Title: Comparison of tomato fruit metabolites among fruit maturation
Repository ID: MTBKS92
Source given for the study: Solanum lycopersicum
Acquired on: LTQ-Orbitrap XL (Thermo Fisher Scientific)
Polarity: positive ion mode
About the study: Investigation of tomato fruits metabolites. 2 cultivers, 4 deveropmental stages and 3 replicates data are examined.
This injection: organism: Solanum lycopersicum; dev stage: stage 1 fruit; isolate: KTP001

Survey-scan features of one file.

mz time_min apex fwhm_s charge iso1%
127.039 54.68 1.7e5 1082 - -
242.248 54.68 6.4e4 23 1 21
578.172 54.68 4.1e4 17 - -
111.020 54.68 3.7e4 8 - -
235.191 54.84 3.1e4 56 - -
327.065 54.91 4.9e4 13 - -
578.260 54.97 4.3e4 8 - -
327.271 54.97 3.8e4 129 - -
327.074 55.00 4.5e4 10 - -
578.392 55.00 3.5e4 21 - -
578.317 55.03 3.0e4 17 - -
578.278 55.07 3.5e4 19 - -
111.020 55.10 3.5e4 14 - -
578.035 55.10 3.0e4 19 - -
378.045 55.16 3.3e4 50 - -
339.289 55.16 3.1e4 43 - -
235.176 55.20 7.0e4 15 - -
327.094 55.20 3.9e4 29 - -
578.329 55.20 2.9e4 35 - -
254.248 55.23 1.3e5 25 1 21
327.085 55.26 4.3e4 29 - -
578.131 55.29 4.2e4 19 3 54
578.430 55.36 3.0e4 12 - -
199.184 55.39 5.6e4 39 - -
122.964 55.39 3.7e4 233 - -
578.233 55.39 3.6e4 12 - -
199.185 55.42 5.9e4 27 - -
578.253 55.42 3.4e4 10 - -
578.335 55.42 2.9e4 19 - -
235.177 55.45 6.3e4 12 - -
327.101 55.58 5.1e4 8 - -
235.185 55.62 7.3e4 27 - -
282.021 55.65 6.5e4 543 - -
487.297 55.68 4.7e4 21 - -
834.615 55.68 3.5e4 35 - -
152.071 55.71 2.9e4 21 - -
327.087 55.74 3.8e4 11 - -
578.377 55.74 3.1e4 15 - -
504.324 55.80 4.8e4 28 - -
790.589 55.83 1.3e5 46 1 49
578.146 55.83 3.9e4 26 - -
218.081 55.83 3.2e4 105 - -
242.248 55.86 3.8e4 20 - -
371.228 55.89 3.2e4 47 - -
685.510 55.92 4.0e4 45 - -
336.326 55.95 1.2e5 32 1 25
578.308 55.95 2.9e4 28 - -
327.099 55.98 5.1e4 14 - -
578.390 55.98 2.9e4 17 - -
578.118 56.01 5.8e4 13 - -
578.208 56.01 3.1e4 10 - -
269.138 56.01 3.1e4 40 - -
578.172 56.01 3.0e4 17 - -
199.188 56.09 6.5e4 20 - -
327.105 56.09 5.8e4 13 - -
578.253 56.09 4.0e4 15 - -
368.316 56.12 4.6e4 27 1 31
641.483 56.14 5.3e4 48 1 35
597.457 56.14 5.3e4 49 - -
307.991 56.17 3.3e4 25 - -
327.116 56.20 5.5e4 5 - -
235.187 56.25 2.9e4 20 - -
578.156 56.28 3.6e4 23 - -
199.190 56.31 5.4e4 20 - -
528.438 56.31 4.4e4 49 - -
578.196 56.31 3.3e4 18 - -
578.184 56.31 3.2e4 35 - -
403.233 56.31 3.0e4 27 - -
553.431 56.34 6.8e4 45 - -
199.181 56.34 4.3e4 79 - -
578.296 56.36 3.5e4 12 - -
327.104 56.39 4.3e4 8 - -
235.172 56.39 3.1e4 26 - -
509.405 56.42 6.5e4 51 - -
465.379 56.47 1.0e5 50 1 35
327.201 56.47 4.7e4 52 - -
199.192 56.50 5.8e4 17 - -
283.175 56.59 6.1e4 55 - -
199.194 56.59 5.6e4 26 - -
327.107 56.59 4.5e4 16 - -
370.331 56.59 4.4e4 25 1 28
327.103 56.62 3.4e4 12 - -
466.410 56.62 3.2e4 46 - -
263.237 56.65 1.6e5 20 1 24
235.185 56.68 1.1e5 11 - -
245.226 56.68 9.3e4 20 - -
195.123 56.71 1.1e5 58 1 10
239.149 56.71 8.8e4 51 - -
351.330 56.71 3.5e4 46 - -
378.358 56.74 4.3e4 50 - -
235.176 56.77 5.6e4 8 - -
327.119 56.83 4.1e4 8 - -
578.227 56.87 3.1e4 36 - -
151.097 56.90 1.8e5 56 - -
350.326 56.90 1.8e5 48 - -
107.070 56.90 7.3e4 56 - -
422.384 56.90 4.1e4 49 1 24
578.363 57.00 3.7e4 10 - -
578.380 57.00 2.9e4 17 - -
182.985 57.03 6.6e4 637 - -
